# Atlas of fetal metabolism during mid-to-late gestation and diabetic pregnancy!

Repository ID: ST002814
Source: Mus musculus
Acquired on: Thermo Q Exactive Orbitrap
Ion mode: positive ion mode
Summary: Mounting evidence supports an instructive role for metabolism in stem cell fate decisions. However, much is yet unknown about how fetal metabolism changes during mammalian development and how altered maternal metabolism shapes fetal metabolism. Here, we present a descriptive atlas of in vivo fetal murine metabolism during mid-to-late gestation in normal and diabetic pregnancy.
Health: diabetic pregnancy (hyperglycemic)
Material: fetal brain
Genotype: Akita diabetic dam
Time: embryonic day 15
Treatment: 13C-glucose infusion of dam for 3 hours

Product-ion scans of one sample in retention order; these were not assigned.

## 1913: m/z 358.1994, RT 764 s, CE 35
212.095 | 1000

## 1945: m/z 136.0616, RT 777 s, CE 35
66.151 | 52 / 70.857 | 66 / 86.401 | 64 / 92.317 | 59 / 136.062 | 1000

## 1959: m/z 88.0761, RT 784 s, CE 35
50.276 | 130 / 50.305 | 131 / 52.631 | 130 / 56.526 | 136 / 61.011 | 162 / 72.081 | 1000 / 73.085 | 470

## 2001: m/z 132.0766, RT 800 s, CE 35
86.060 | 380 / 86.097 | 621 / 90.056 | 1000 / 132.077 | 701

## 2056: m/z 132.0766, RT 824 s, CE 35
86.061 | 285 / 86.097 | 600 / 90.055 | 1000 / 114.056 | 165 / 132.077 | 894

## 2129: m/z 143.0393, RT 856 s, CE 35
97.008 | 156 / 120.024 | 1000

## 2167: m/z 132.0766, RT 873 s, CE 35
86.061 | 235 / 86.097 | 534 / 90.055 | 893 / 94.098 | 130 / 132.077 | 1000

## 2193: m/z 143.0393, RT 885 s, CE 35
97.008 | 183 / 102.014 | 40 / 120.024 | 1000

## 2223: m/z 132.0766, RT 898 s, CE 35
86.061 | 476 / 86.097 | 967 / 90.056 | 979 / 132.077 | 1000

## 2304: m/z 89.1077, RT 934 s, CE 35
72.081 | 1000

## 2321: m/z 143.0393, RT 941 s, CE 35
97.008 | 108 / 120.024 | 1000

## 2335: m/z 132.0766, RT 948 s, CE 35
54.045 | 207 / 86.061 | 419 / 86.097 | 687 / 90.056 | 739 / 132.077 | 1000

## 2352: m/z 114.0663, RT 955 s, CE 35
57.460 | 77 / 66.951 | 95 / 73.111 | 74 / 85.596 | 84 / 91.285 | 86 / 101.623 | 93 / 114.066 | 1000

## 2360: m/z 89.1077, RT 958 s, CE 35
72.081 | 1000

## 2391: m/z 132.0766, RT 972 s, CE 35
69.946 | 79 / 86.061 | 111 / 86.097 | 315 / 90.055 | 1000 / 132.077 | 848

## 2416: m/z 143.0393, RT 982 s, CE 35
97.008 | 177 / 120.024 | 1000 / 143.039 | 42

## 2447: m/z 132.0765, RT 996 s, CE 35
69.031 | 245 / 86.061 | 444 / 86.097 | 985 / 90.055 | 568 / 132.077 | 1000

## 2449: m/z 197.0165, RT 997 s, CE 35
150.977 | 79 / 155.991 | 48 / 161.823 | 43 / 174.001 | 981 / 174.985 | 1000 / 192.012 | 57

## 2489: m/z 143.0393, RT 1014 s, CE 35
97.008 | 159 / 120.024 | 1000

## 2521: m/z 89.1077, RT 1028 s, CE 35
72.081 | 1000

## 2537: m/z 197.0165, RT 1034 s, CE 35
150.976 | 43 / 174.001 | 735 / 174.985 | 1000 / 192.013 | 75 / 197.019 | 46

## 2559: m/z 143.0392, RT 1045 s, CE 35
97.008 | 165 / 120.024 | 1000

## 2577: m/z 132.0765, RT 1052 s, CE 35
59.090 | 272 / 61.934 | 258 / 86.061 | 417 / 86.097 | 1000 / 90.055 | 528 / 91.911 | 300 / 125.916 | 303 / 126.055 | 293 / 132.077 | 502

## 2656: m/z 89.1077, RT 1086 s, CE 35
72.081 | 1000

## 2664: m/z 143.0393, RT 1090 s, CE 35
97.008 | 174 / 120.024 | 1000

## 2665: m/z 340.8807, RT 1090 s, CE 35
128.953 | 1000

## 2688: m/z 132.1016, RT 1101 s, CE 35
52.075 | 211 / 86.061 | 322 / 86.097 | 1000 / 90.056 | 603

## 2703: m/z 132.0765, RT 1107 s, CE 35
77.002 | 335 / 86.061 | 722 / 86.097 | 975 / 90.056 | 877 / 130.115 | 339 / 132.077 | 1000

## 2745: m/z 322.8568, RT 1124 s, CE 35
94.930 | 55 / 160.901 | 1000 / 176.875 | 498

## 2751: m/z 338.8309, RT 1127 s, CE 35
94.930 | 47 / 176.875 | 1000
